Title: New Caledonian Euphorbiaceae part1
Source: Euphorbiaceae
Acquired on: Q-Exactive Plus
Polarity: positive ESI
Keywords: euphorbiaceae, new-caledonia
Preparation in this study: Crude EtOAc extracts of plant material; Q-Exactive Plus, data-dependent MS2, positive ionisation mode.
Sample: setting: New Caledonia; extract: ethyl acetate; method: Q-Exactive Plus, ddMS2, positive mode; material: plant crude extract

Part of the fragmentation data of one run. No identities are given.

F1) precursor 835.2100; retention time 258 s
420.1125	6
419.1091	7
315.0473	4
132.0524	29
131.0491	100
106.0371	5
105.0337	31
103.0543	6

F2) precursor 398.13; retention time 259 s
132.0524	16
131.0490	100
106.0370	4
105.0336	41
103.0544	12
69.0340	4

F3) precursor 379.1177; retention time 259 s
132.0524	5
131.0491	100
105.0337	35
103.0544	15

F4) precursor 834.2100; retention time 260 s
420.1131	4
419.1085	9
315.0478	4
132.0524	14
131.0490	100
109.0283	2
106.0369	3
105.0337	33
103.0544	7

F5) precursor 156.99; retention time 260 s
133.9745	20
126.9554	5
125.0025	52
115.9641	100
110.0714	4
106.9921	39
97.0078	16
92.9483	10
78.9974	7
74.9380	31

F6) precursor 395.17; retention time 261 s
312.1195	4
311.1168	57
294.0886	2
182.1537	18
99.0999	4
98.0967	100
85.0652	2

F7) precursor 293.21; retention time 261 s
145.1014	22
131.0491	100
119.0857	22
107.0856	35
95.0857	26
95.0493	25
93.0702	28
91.0545	29
81.0703	48
69.0703	27

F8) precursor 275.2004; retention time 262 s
275.2000	93
147.1165	85
133.1010	100
119.0854	85
107.0855	36
105.0701	88
95.0856	39
93.0701	42
91.0544	54
81.0703	44

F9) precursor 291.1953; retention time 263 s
147.0802	41
145.1009	41
135.0804	48
131.0856	36
119.0853	49
109.1013	100
107.0855	44
95.0858	33
93.0702	44
81.0702	48

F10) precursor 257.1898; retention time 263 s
257.1897	100
199.1479	58
197.1322	30
183.1166	34
173.1323	77
171.1165	31
159.1166	48
157.1010	43
145.1010	32
121.1012	62

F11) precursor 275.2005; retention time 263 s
275.2001	49
173.1323	100
159.1166	63
147.1166	50
133.1011	67
121.1012	63
119.0856	62
107.0857	51
105.0702	51
93.0701	52

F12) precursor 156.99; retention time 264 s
142.0775	6
133.9745	21
126.9553	5
125.0025	46
115.9641	100
106.9921	36
97.0079	15
92.9484	11
78.9974	7
74.9380	29

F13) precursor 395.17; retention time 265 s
312.1200	5
311.1168	58
294.0902	2
182.1539	16
98.0967	100
96.0809	4

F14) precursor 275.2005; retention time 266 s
275.1995	65
173.1323	100
159.1166	64
147.1164	52
145.1010	47
133.1010	70
121.1010	45
119.0857	55
107.0856	41
105.0701	50

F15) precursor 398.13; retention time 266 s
161.1324	2
147.1166	3
132.0525	16
131.0491	100
106.0371	5
105.0337	42
103.0545	12
95.0493	2
69.0341	4
65.0032	3

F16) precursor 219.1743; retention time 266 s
219.1740	100
204.1461	3
203.1428	22
161.1321	3
159.1162	2
134.9555	2
121.1012	3
107.0858	2
105.0699	2
81.0702	2

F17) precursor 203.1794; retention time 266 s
203.1791	100
161.1322	33
147.1167	83
133.1010	36
119.0855	38
109.1014	52
107.0857	31
105.0701	34
95.0858	56
84.9600	29

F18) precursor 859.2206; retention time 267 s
420.1133	5
419.1098	15
341.0639	3
211.0210	17
132.0524	11
131.0490	100
106.0370	2
105.0337	28
103.0544	9

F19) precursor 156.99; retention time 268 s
133.9744	20
126.9554	4
125.0025	51
115.9641	100
110.0714	3
106.9921	37
97.0078	15
92.9483	10
78.9974	6
74.9380	30

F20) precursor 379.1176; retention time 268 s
132.0523	4
131.0490	100
105.0336	33
103.0544	17

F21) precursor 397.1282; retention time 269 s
132.0524	6
131.0491	100
105.0337	44
103.0544	14
69.0340	5

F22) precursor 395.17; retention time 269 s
312.1188	5
311.1167	58
182.1536	15
99.1001	2
98.0966	100

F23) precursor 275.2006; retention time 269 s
275.2003	100
159.1165	38
147.1167	85
145.1010	38
133.1011	87
119.0855	86
107.0858	39
105.0701	86
95.0859	35
91.0545	53

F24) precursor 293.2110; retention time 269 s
275.2000	34
209.1166	30
147.1169	26
131.0492	100
107.0856	35
105.0703	37
95.0860	38
93.0701	35
83.0858	26
81.0703	41

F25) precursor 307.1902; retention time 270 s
119.0856	11
111.0442	100
95.0860	14
93.0702	11
83.0496	74
81.0703	23
79.0546	11
67.0548	12
64.0701	25
57.0341	20

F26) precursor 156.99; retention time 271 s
133.9746	19
126.9554	5
125.0026	42
115.9642	100
106.9922	33
97.0079	13
92.9484	10
78.9975	7
74.9380	29
53.9398	3

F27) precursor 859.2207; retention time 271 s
419.1100	11
341.0628	4
211.0212	17
132.0524	5
131.0491	100
105.0337	23
103.0545	6

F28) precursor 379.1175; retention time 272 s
132.0524	4
131.0491	100
105.0337	41
103.0545	15

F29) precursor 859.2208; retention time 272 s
420.1129	3
419.1099	9
341.0629	3
211.0211	15
132.0525	12
131.0491	100
106.0370	2
105.0338	24
103.0545	8

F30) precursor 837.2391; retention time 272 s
132.0526	5
131.0491	100
123.0441	2
105.0337	28
103.0543	5
63.9252	10

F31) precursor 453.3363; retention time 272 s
201.1636	92
189.1637	65
159.1164	69
133.1009	62
121.1014	66
119.0858	87
109.1013	72
107.0858	91
95.0859	100
63.9149	67

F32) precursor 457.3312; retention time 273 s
215.1430	11
137.1324	97
131.0491	10
123.1169	44
121.1012	13
109.1013	40
95.0858	100
83.0859	11
81.0703	72
57.0705	12

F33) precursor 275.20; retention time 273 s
275.2001	69
147.1167	64
133.1010	100
131.0491	28
119.0857	64
107.0856	28
105.0700	80
91.0545	47
81.0703	43
64.0882	41

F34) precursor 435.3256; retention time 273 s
435.3262	89
389.3199	83
173.1325	63
147.1163	61
133.1011	61
121.1012	69
119.0856	90
109.1014	89
107.0857	62
95.0858	100

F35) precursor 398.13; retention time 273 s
132.0523	16
131.0490	100
106.0370	5
105.0336	40
103.0544	11
69.0340	4

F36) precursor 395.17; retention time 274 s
312.1197	5
311.1168	53
182.1538	16
98.0967	100

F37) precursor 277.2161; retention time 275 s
277.2159	45
149.1322	41
135.1166	72
121.1012	74
107.0857	65
95.0858	52
93.0702	100
81.0703	58
79.0547	58
67.0548	49

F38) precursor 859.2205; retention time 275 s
419.1100	12
341.0623	6
211.0209	16
132.0523	6
131.0491	100
105.0337	26
103.0545	6

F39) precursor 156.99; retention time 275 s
133.9745	21
126.9553	3
125.0025	43
115.9641	100
106.9921	32
97.0078	14
92.9484	10
78.9975	6
74.9380	30
72.9376	3

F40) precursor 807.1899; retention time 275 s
393.0934	16
315.0471	29
271.0570	4
249.0755	6
123.0444	7
109.0287	4
106.0370	4
105.0337	100
97.0288	4
81.0340	3

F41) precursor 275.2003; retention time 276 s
275.2002	88
147.1167	76
133.1011	100
119.0855	68
105.0701	72
95.0859	33
93.0701	34
91.0547	48
81.0703	44
67.0548	30

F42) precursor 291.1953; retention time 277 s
145.1009	14
135.0802	100
131.0854	14
109.0650	55
107.0857	21
93.0703	23
91.0545	17
81.0703	22
79.0545	18
57.0341	19

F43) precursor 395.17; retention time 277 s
395.1727	2
312.1198	5
311.1170	55
294.0897	4
182.1538	19
99.1001	2
98.0967	100
57.0705	2

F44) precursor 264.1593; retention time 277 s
264.1588	13
167.0530	5
166.0497	100
149.0232	24
124.0476	4
123.0441	93
111.0443	11
95.0495	18
93.0339	4
57.0706	16

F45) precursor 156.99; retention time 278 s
133.9745	21
126.9554	4
125.0025	39
115.9641	100
110.0713	3
106.9921	29
97.0078	12
92.9484	9
78.9974	5
74.9380	30

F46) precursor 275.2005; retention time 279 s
275.1999	71
173.1323	71
159.1167	58
147.1166	73
133.1010	100
119.0856	76
107.0857	60
105.0701	83
93.0701	64
81.0703	62

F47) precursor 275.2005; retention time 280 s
275.2001	56
173.1323	100
159.1167	51
157.1010	40
147.1166	47
145.1011	43
133.1011	76
131.0854	41
119.0856	61
105.0701	57

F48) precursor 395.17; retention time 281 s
312.1194	6
311.1168	57
182.1537	15
99.1000	4
98.0967	100
57.0704	3

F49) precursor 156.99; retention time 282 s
133.9745	21
126.9553	3
125.0025	37
115.9641	100
110.0715	3
106.9921	28
97.0079	12
92.9484	10
78.9975	5
74.9380	30

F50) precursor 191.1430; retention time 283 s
191.1427	100
173.1323	15
147.1169	8
135.0802	16
133.1010	11
131.0853	8
121.1012	13
107.0857	23
83.0496	11
69.0340	12

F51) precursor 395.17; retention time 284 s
395.1731	3
312.1188	4
311.1168	45
182.1535	15
98.0966	100
96.0811	3
57.0705	3

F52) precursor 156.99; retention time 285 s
133.9744	22
126.9553	3
125.0024	38
115.9641	100
110.0713	3
106.9921	29
97.0078	10
92.9483	11
78.9974	5
74.9380	32

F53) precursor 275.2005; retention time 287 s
275.2001	73
147.1166	69
133.1011	100
131.0855	29
119.0855	73
105.0701	81
95.0857	29
93.0702	35
91.0545	47
81.0703	33

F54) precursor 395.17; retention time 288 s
312.1197	3
311.1170	59
294.0901	3
182.1538	18
99.0999	3
98.0967	100

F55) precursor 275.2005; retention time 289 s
275.1999	60
173.1323	42
147.1168	57
133.1011	100
119.0856	81
107.0857	43
105.0701	87
93.0702	52
91.0546	46
81.0703	48

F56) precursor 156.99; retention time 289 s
133.9745	21
126.9553	3
125.0025	40
115.9641	100
110.0715	3
106.9921	28
97.0078	12
92.9484	11
78.9974	5
74.9380	31

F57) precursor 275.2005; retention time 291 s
275.2004	85
147.1167	73
133.1011	100
131.0854	27
119.0856	86
105.0701	82
95.0858	33
91.0546	48
81.0703	27
63.9561	28

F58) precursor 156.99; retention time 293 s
133.9745	21
126.9554	3
125.0025	36
115.9642	100
113.9637	3
106.9922	26
97.0079	11
92.9484	10
78.9975	5
74.9380	30

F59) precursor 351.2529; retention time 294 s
259.2054	100
161.1320	64
147.1167	83
135.1166	88
133.1011	99
121.1011	79
119.0857	60
95.0859	64
93.0702	85
81.0703	69

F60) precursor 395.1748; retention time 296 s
312.1201	5
311.1166	51
182.1537	17
99.1000	3
98.0966	100
96.0810	3
